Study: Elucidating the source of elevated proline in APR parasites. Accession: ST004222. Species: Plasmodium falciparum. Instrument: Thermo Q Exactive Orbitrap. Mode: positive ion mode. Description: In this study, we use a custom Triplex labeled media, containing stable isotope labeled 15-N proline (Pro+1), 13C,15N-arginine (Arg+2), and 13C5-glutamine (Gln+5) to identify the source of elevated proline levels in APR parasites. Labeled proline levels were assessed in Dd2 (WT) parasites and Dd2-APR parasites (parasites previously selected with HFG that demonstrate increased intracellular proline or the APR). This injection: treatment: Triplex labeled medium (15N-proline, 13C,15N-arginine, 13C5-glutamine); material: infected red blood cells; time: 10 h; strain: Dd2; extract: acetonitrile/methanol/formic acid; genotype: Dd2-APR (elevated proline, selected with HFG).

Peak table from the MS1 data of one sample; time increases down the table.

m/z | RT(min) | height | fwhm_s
214.055 | 5.33 | 2.0e5 | 6
780.591 | 5.34 | 9.3e5 | 4
344.229 | 5.34 | 2.8e5 | 27
392.292 | 5.34 | 1.9e5 | 5
83.616 | 5.34 | 3.1e5 | 3
778.575 | 5.35 | 1.1e6 | 4
83.392 | 5.35 | 1.8e5 | 5
111.020 | 5.35 | 1.0e6 | 2
89.507 | 5.35 | 8.6e5 | 2
110.522 | 5.35 | 4.9e5 | 1
109.023 | 5.35 | 4.9e5 | 1
112.018 | 5.35 | 4.3e5 | 1
328.916 | 5.35 | 4.0e5 | 1
287.889 | 5.35 | 3.5e5 | 1
305.900 | 5.35 | 3.4e5 | 1
109.522 | 5.35 | 3.4e5 | 1
318.887 | 5.35 | 3.0e5 | 2
97.515 | 5.35 | 2.3e5 | 2
77.999 | 5.35 | 2.1e5 | 1
98.014 | 5.35 | 2.0e5 | 1
205.018 | 5.35 | 1.9e5 | 2
361.274 | 5.35 | 1.9e5 | 5
99.512 | 5.35 | 1.9e5 | 3
295.871 | 5.35 | 1.8e5 | 2
149.941 | 5.35 | 1.8e5 | 2
611.542 | 5.35 | 1.7e5 | 4
163.991 | 5.35 | 1.7e5 | 1
748.529 | 5.36 | 1.4e6 | 4
738.544 | 5.36 | 3.6e5 | 3
244.080 | 5.37 | 8.2e5 | 10
205.069 | 5.37 | 2.7e5 | 9
722.513 | 5.37 | 3.5e5 | 3
80.502 | 5.37 | 2.3e5 | 3
790.539 | 5.38 | 2.6e5 | 4
792.555 | 5.38 | 4.5e5 | 4
214.101 | 5.38 | 2.5e5 | 5
136.062 | 5.39 | 4.2e5 | 6
85.393 | 5.39 | 2.4e5 | 2
794.570 | 5.40 | 4.6e5 | 3
625.520 | 5.40 | 3.8e5 | 5
627.536 | 5.40 | 3.1e5 | 5
89.507 | 5.40 | 2.9e5 | 1
755.575 | 5.40 | 2.7e5 | 7
85.393 | 5.40 | 2.4e5 | 1
653.551 | 5.40 | 1.7e5 | 3
728.560 | 5.40 | 6.5e5 | 4
754.539 | 5.41 | 5.2e5 | 5
762.508 | 5.41 | 3.3e5 | 5
730.575 | 5.41 | 3.4e5 | 4
85.170 | 5.41 | 3.0e5 | 5
727.547 | 5.41 | 2.8e5 | 5
752.524 | 5.42 | 3.5e5 | 5
388.129 | 5.42 | 1.8e5 | 7
770.566 | 5.42 | 1.0e6 | 5
388.394 | 5.43 | 6.6e5 | 6
82.279 | 5.43 | 4.1e5 | 6
599.505 | 5.43 | 3.7e5 | 6
82.390 | 5.43 | 1.7e5 | 6
140.107 | 5.43 | 6.0e5 | 21
82.727 | 5.43 | 5.0e5 | 2
82.055 | 5.43 | 1.8e5 | 4
146.981 | 5.44 | 1.0e6 | 3
702.545 | 5.44 | 6.5e5 | 4
111.020 | 5.44 | 6.2e5 | 1
89.507 | 5.44 | 5.8e5 | 1
110.522 | 5.44 | 4.8e5 | 1
109.023 | 5.44 | 2.4e5 | 1
109.522 | 5.44 | 2.2e5 | 1
213.983 | 5.44 | 1.9e5 | 2
328.916 | 5.44 | 1.8e5 | 1
112.018 | 5.44 | 1.8e5 | 1
98.014 | 5.44 | 1.8e5 | 1
82.503 | 5.44 | 4.1e5 | 2
700.529 | 5.44 | 3.5e5 | 4
756.553 | 5.45 | 2.3e5 | 4
603.536 | 5.46 | 1.2e6 | 4
82.727 | 5.46 | 8.2e5 | 3
605.552 | 5.46 | 6.3e5 | 4
82.838 | 5.46 | 3.7e5 | 4
110.522 | 5.46 | 2.3e5 | 2
214.171 | 5.46 | 2.3e5 | 9
79.835 | 5.46 | 1.7e5 | 2
79.835 | 5.46 | 5.9e5 | 6
601.520 | 5.46 | 5.9e5 | 5
82.503 | 5.46 | 5.4e5 | 3
82.951 | 5.46 | 3.2e5 | 4
82.614 | 5.46 | 2.4e5 | 4
79.612 | 5.47 | 4.7e5 | 1
749.580 | 5.47 | 2.1e5 | 3
600.508 | 5.47 | 2.0e5 | 5
91.054 | 5.48 | 2.9e5 | 2
79.836 | 5.49 | 1.3e6 | 6
728.524 | 5.49 | 8.6e5 | 6
731.543 | 5.49 | 6.2e5 | 6
79.948 | 5.49 | 5.8e5 | 6
712.492 | 5.49 | 5.4e5 | 8
575.505 | 5.50 | 9.5e5 | 6
79.612 | 5.50 | 8.0e5 | 2
79.724 | 5.50 | 3.2e5 | 5
736.491 | 5.50 | 2.7e5 | 9
